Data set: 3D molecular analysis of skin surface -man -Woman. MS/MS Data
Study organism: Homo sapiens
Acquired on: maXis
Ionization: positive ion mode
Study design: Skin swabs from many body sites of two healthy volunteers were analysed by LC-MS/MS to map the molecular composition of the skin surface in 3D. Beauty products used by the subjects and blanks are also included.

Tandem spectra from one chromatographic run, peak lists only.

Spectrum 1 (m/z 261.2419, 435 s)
109.066 = 37%
229.125 = 39%
244.085 = 47%
245.106 = 22%
259.080 = 100%
259.113 = 28%
259.160 = 9%

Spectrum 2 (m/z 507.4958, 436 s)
150.995 = 20%
200.893 = 15%
226.947 = 14%
241.172 = 15%
258.168 = 14%
261.181 = 71%
262.188 = 19%
269.126 = 20%
269.190 = 100%
270.188 = 28%
271.199 = 17%
287.193 = 13%
288.201 = 15%
288.951 = 20%
303.948 = 17%
384.956 = 14%
435.248 = 13%
438.205 = 12%
465.184 = 21%
468.038 = 13%
504.813 = 17%
505.184 = 17%

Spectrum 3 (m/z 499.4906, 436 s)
82.058 = 13%
158.958 = 13%
226.949 = 13%
257.191 = 17%
260.234 = 4%
261.181 = 100%
262.183 = 9%
263.194 = 9%
264.188 = 12%
294.924 = 7%
343.143 = 14%
362.935 = 11%
413.875 = 11%
483.106 = 4%

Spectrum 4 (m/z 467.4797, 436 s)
157.085 = 100%
217.110 = 58%
225.046 = 47%
226.060 = 38%
227.054 = 37%
229.155 = 55%
251.164 = 49%
265.966 = 66%
269.188 = 29%
289.168 = 44%
298.097 = 27%
317.123 = 22%
357.073 = 49%
370.104 = 33%
375.104 = 42%
376.875 = 27%
434.809 = 38%
457.833 = 39%
465.244 = 32%
465.274 = 40%
465.350 = 46%
465.867 = 23%

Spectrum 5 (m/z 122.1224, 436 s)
103.954 = 30%
106.063 = 71%
107.071 = 100%
108.080 = 31%
120.080 = 42%

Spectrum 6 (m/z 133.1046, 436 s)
104.031 = 73%
104.047 = 49%
115.052 = 34%
115.965 = 56%
116.036 = 19%
117.043 = 100%
118.052 = 61%
131.061 = 47%
131.088 = 78%

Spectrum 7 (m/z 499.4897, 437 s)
190.960 = 7%
203.173 = 5%
226.958 = 9%
229.194 = 7%
257.182 = 15%
258.189 = 18%
259.750 = 5%
261.182 = 100%
262.185 = 22%
262.226 = 6%
263.187 = 11%
266.190 = 6%
271.019 = 6%
279.190 = 10%
354.835 = 6%
367.052 = 7%
385.936 = 5%
405.222 = 5%
409.901 = 6%
433.204 = 5%
496.226 = 6%
497.281 = 7%

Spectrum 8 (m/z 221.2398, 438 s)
107.087 = 23%
119.082 = 21%
120.089 = 24%
131.070 = 26%
133.098 = 23%
135.112 = 24%
141.125 = 23%
158.096 = 23%
161.137 = 21%
178.076 = 23%
179.102 = 35%
180.105 = 21%
182.968 = 31%
189.103 = 24%
191.007 = 26%
203.177 = 100%
204.186 = 26%
205.017 = 23%
207.034 = 28%
207.068 = 27%
209.011 = 29%
209.080 = 22%

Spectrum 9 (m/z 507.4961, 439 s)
179.027 = 18%
210.914 = 18%
261.185 = 60%
262.185 = 21%
264.197 = 24%
264.928 = 15%
268.956 = 15%
269.188 = 100%
269.256 = 16%
270.188 = 45%
271.186 = 18%
287.204 = 45%
337.260 = 17%
357.862 = 20%
384.760 = 17%
411.216 = 21%
415.191 = 15%
424.183 = 27%
483.290 = 26%
491.336 = 19%
504.102 = 20%
505.233 = 16%

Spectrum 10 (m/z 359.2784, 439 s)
123.110 = 45%
135.008 = 98%
158.963 = 95%
226.952 = 100%
267.272 = 57%
291.921 = 66%
322.317 = 48%

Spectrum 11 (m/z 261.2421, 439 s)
109.098 = 53%
123.112 = 58%
168.886 = 67%
175.114 = 59%
234.033 = 100%
259.078 = 62%
259.115 = 58%

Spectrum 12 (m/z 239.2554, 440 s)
105.067 = 21%
109.101 = 21%
111.118 = 19%
121.098 = 19%
123.113 = 24%
133.098 = 30%
137.097 = 20%
139.112 = 25%
147.115 = 27%
148.119 = 16%
151.109 = 11%
155.109 = 11%
161.129 = 14%
163.145 = 19%
175.149 = 16%
177.163 = 20%
179.176 = 21%
183.137 = 16%
203.178 = 76%
204.181 = 26%
221.191 = 100%
222.192 = 13%
